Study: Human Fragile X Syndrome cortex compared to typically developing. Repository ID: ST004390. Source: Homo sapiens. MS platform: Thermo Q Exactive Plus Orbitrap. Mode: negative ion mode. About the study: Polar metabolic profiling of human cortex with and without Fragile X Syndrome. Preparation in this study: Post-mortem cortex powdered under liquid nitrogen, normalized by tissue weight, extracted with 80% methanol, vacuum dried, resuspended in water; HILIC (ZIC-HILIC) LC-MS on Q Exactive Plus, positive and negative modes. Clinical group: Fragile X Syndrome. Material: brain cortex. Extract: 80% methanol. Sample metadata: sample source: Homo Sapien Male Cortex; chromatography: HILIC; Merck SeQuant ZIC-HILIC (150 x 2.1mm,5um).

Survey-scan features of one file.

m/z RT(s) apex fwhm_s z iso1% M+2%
130.056 486 8.7e4 13 - - -
412.115 486 8.0e4 14 - - -
211.001 486 6.9e4 16 - - -
247.059 486 6.4e4 13 - - -
108.019 486 6.4e4 23 - - -
365.052 486 6.4e4 18 - - -
190.017 486 5.2e4 14 - - -
220.146 486 3.9e4 11 - - -
338.078 486 1.0e5 10 - - -
645.272 486 6.4e4 13 - - -
188.020 487 1.4e5 16 - - -
165.046 487 1.0e5 17 - - -
297.108 487 8.4e4 10 - - -
284.089 487 7.1e4 13 - - -
324.058 487 6.1e4 11 - - -
384.154 487 5.4e4 13 1 17 -
282.092 487 5.4e4 14 - - -
775.338 487 4.5e4 9 - - -
93.016 487 4.2e4 10 - - -
137.060 487 3.4e4 10 - - -
649.305 488 1.2e5 9 1 27 -
414.114 488 4.6e4 13 - - -
559.248 488 3.7e4 11 - - -
690.317 488 3.4e4 10 - - -
218.077 489 1.6e5 17 - - -
173.081 489 1.4e5 57 - - -
88.066 489 9.6e4 14 - - -
88.012 489 9.3e4 13 - - -
194.022 489 4.4e4 6 - - -
354.093 489 3.2e4 10 - - -
518.235 489 7.7e4 11 1 16 -
345.142 489 4.6e4 16 - - -
540.217 489 3.6e4 14 - - -
144.001 490 1.3e5 30 - - -
157.086 490 8.9e4 192 - - -
170.041 490 7.6e4 18 - - -
112.039 490 3.6e4 6 - - -
140.071 490 3.5e4 6 - - -
353.090 491 1.8e5 14 - - -
268.018 491 5.8e4 14 - - -
352.093 491 4.8e4 16 - - -
269.014 492 2.2e5 14 - - -
263.071 492 1.1e5 24 - - -
89.026 492 8.6e4 16 - - -
89.020 492 7.4e4 7 - - -
341.150 492 7.4e4 14 - - -
159.102 492 5.5e4 16 - - -
369.084 492 9.0e4 20 1 14 -
392.201 492 7.9e4 9 - - -
523.271 492 4.1e4 11 - - -
152.043 493 3.0e5 17 - - -
261.132 493 2.7e5 10 - - -
793.173 493 2.2e5 20 - - -
145.053 493 2.1e5 16 - - -
97.027 493 1.3e5 16 - - -
131.058 493 1.3e5 14 - - -
89.036 493 1.2e5 17 - - -
83.024 493 1.0e5 7 - - -
299.088 493 6.7e4 13 - - -
346.992 493 6.2e4 13 - - -
414.171 493 6.1e4 13 - - -
113.047 493 5.1e4 16 - - -
654.341 493 5.0e4 10 - - -
145.086 493 4.3e4 10 - - -
142.050 493 4.1e4 11 - - -
201.113 493 4.0e4 13 - - -
141.091 493 4.0e4 9 - - -
558.065 493 3.8e4 14 - - -
88.042 495 2.1e5 7 - - -
541.058 495 1.8e5 30 1 24 -
131.045 495 1.7e5 9 - - -
663.106 495 1.6e5 27 - - -
124.987 495 1.6e5 34 - - -
91.029 495 8.9e4 6 - - -
88.045 495 8.8e4 13 - - -
120.056 495 7.9e4 6 - - -
283.102 495 7.8e4 11 - - -
276.131 495 7.7e4 9 - - -
92.024 495 6.4e4 6 - - -
305.064 495 5.7e4 13 - - -
187.108 495 4.6e4 11 - - -
88.047 495 4.4e4 7 - - -
304.079 495 4.4e4 11 - - -
356.051 495 3.3e4 17 - - -
82.028 496 1.1e5 21 - - -
202.083 496 1.1e5 17 - - -
429.170 496 7.7e4 10 - - -
336.105 496 6.9e4 11 - - -
86.023 496 6.4e4 28 - - -
442.168 496 4.8e4 14 - - -
385.147 496 1.5e5 12 - - -
357.152 496 8.3e4 11 - - -
355.136 496 5.0e4 13 - - -
309.109 496 4.9e4 17 - - -
407.201 496 3.4e4 11 - - -
174.076 497 2.7e5 17 - - -
257.078 497 2.2e5 12 - - -
337.089 497 2.2e5 12 1 11 -
145.003 497 1.3e5 14 - - -
145.042 497 1.2e5 6 - - -
275.071 497 1.1e5 18 - - -
129.055 497 1.1e5 44 - - -
378.105 497 8.1e4 16 1 22 -
98.006 497 7.4e4 16 - - -
78.965 497 5.5e4 44 - - -
81.044 497 5.1e4 7 - - -
110.023 497 4.2e4 10 - - -
259.057 497 3.7e4 20 - - -
93.016 497 3.6e4 10 - - -
270.252 497 3.5e4 6 - - -
72.992 497 3.3e4 7 - - -
242.151 498 3.5e4 16 - - -
139.983 499 2.7e5 11 - - -
131.034 499 1.7e5 50 - - -
291.131 499 1.4e5 10 - - -
188.046 499 1.3e5 7 - - -
100.075 499 1.1e5 10 - - -
99.055 499 6.8e4 14 - - -
213.078 499 6.7e4 11 - - -
314.117 499 6.7e4 11 - - -
325.125 499 6.7e4 10 - - -
499.108 499 6.7e4 9 1 19 -
228.081 499 6.6e4 10 - - -
314.087 499 6.4e4 10 - - -
220.178 499 3.9e4 9 - - -
457.168 499 8.8e4 11 1 21 -
231.062 499 4.6e4 14 - - -
333.059 499 3.2e4 24 - - -
99.044 500 3.1e5 18 - - -
125.034 500 3.0e5 16 - - -
299.025 500 2.6e5 10 1 10 3
114.055 500 2.6e5 149 - - -
87.044 500 1.8e5 34 - - -
125.017 500 1.8e5 20 - - -
277.059 500 1.8e5 7 1 6 5
84.044 500 1.7e5 16 - - -
189.053 500 1.2e5 13 - - -
220.071 500 1.2e5 20 - - -
285.073 500 9.6e4 17 1 21 -
234.007 500 7.9e4 11 - - -
128.047 500 7.6e4 14 - - -
138.018 500 6.8e4 10 - - -
241.012 500 6.0e4 13 - - -
213.186 500 5.3e4 30 - - -
170.996 500 5.2e4 11 - - -
135.044 500 5.0e4 10 - - -
368.157 500 4.9e4 16 - - -
198.954 500 4.8e4 11 - - -
298.101 500 4.6e4 11 - - -
376.006 500 4.2e4 7 - - -
275.089 500 4.0e4 17 - - -
386.149 500 3.7e4 11 - - -
423.116 500 3.4e4 7 - - -
365.135 501 2.3e5 17 - - -
249.055 501 1.2e5 22 - - -
381.110 501 1.0e5 14 - - -
444.170 501 8.7e4 10 1 24 11
415.126 501 4.2e4 10 - - -
330.131 501 3.3e4 17 - - -
98.023 502 1.5e5 37 - - -
471.071 502 1.4e5 9 1 29 -
168.014 502 1.2e5 14 - - -
377.002 502 1.1e5 8 1 24 -
443.122 502 8.1e4 13 1 13 -
399.095 502 7.1e4 10 1 18 -
321.130 502 7.1e4 12 1 35 -
319.027 502 6.5e4 9 - - -
128.039 502 5.8e4 7 - - -
122.032 502 4.1e4 6 - - -
132.048 502 4.0e4 6 - - -
183.040 502 3.9e4 7 - - -
250.039 502 3.6e4 12 - - -
329.087 502 4.5e4 11 - - -
356.150 502 4.2e4 14 - - -
124.001 503 1.6e5 6 - - -
236.067 503 1.0e5 16 1 9 -
243.062 503 7.1e4 13 - - -
97.039 503 5.1e4 13 - - -
117.054 503 4.9e4 16 - - -
329.078 503 4.6e4 9 - - -
213.143 503 3.7e4 11 - - -
265.019 503 3.7e4 10 - - -
493.053 503 3.9e4 10 - - -
292.059 505 2.8e5 9 1 6 5
114.018 505 1.5e5 8 - - -
683.132 505 1.4e5 24 1 22 -
185.041 505 7.4e4 6 - - -
459.170 505 7.0e4 9 1 29 -
436.113 505 6.6e4 7 - - -
490.150 505 6.5e4 7 1 20 -
312.937 505 5.3e4 20 - - -
97.149 505 5.1e4 27 - - -
395.100 505 4.8e4 9 - - -
366.139 505 4.8e4 17 - - -
313.101 505 4.7e4 13 - - -
466.124 505 4.7e4 11 - - -
187.973 505 3.4e4 7 - - -
335.053 505 3.2e4 10 - - -
356.976 505 1.2e5 7 1 19 -
438.116 505 6.2e4 6 1 18 -
